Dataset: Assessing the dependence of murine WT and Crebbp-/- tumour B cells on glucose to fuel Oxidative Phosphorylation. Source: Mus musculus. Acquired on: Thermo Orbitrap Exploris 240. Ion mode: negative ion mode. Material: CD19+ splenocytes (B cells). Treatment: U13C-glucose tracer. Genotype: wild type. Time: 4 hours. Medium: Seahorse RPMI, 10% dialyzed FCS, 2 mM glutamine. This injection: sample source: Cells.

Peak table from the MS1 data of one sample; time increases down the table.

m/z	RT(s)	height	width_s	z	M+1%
232.925	213	6.4e4	26	-	-
174.955	213	3.5e4	38	-	-
366.035	213	3.5e4	56	-	-
411.057	214	1.1e5	20	-	-
166.059	214	6.4e4	38	-	-
199.038	214	4.9e4	15	-	-
156.964	215	1.4e5	9	-	-
380.186	215	6.0e4	59	-	-
74.025	216	9.2e4	21	-	-
165.058	217	1.1e5	12	1	16
106.041	218	3.7e5	4	-	-
164.072	218	1.8e5	12	1	12
82.042	218	4.7e4	16	-	-
123.056	218	3.4e4	26	-	-
243.062	220	4.8e4	9	-	-
444.199	222	2.4e5	21	-	-
306.058	222	1.5e5	9	-	-
291.024	222	5.7e4	14	-	-
141.029	222	3.6e4	188	-	-
243.899	223	8.7e4	7	-	-
311.075	223	7.2e4	9	-	-
79.957	223	6.3e4	5	-	-
251.032	224	3.2e5	14	1	8
443.031	224	3.7e4	7	-	-
235.954	225	2.8e5	20	-	-
313.931	225	1.3e5	20	-	-
569.142	225	9.8e4	8	-	-
358.054	225	7.8e4	7	-	-
417.904	225	3.2e4	9	-	-
146.966	226	7.1e5	10	-	-
91.040	226	4.0e5	13	-	-
484.164	226	2.4e5	10	1	15
339.927	226	2.0e5	10	1	21
209.949	226	1.9e5	7	-	-
322.069	226	1.5e5	14	-	-
357.938	226	8.6e4	10	-	-
695.252	226	8.1e4	10	-	-
455.027	226	6.2e4	10	-	-
462.120	226	5.9e4	13	-	-
236.005	226	5.9e4	22	-	-
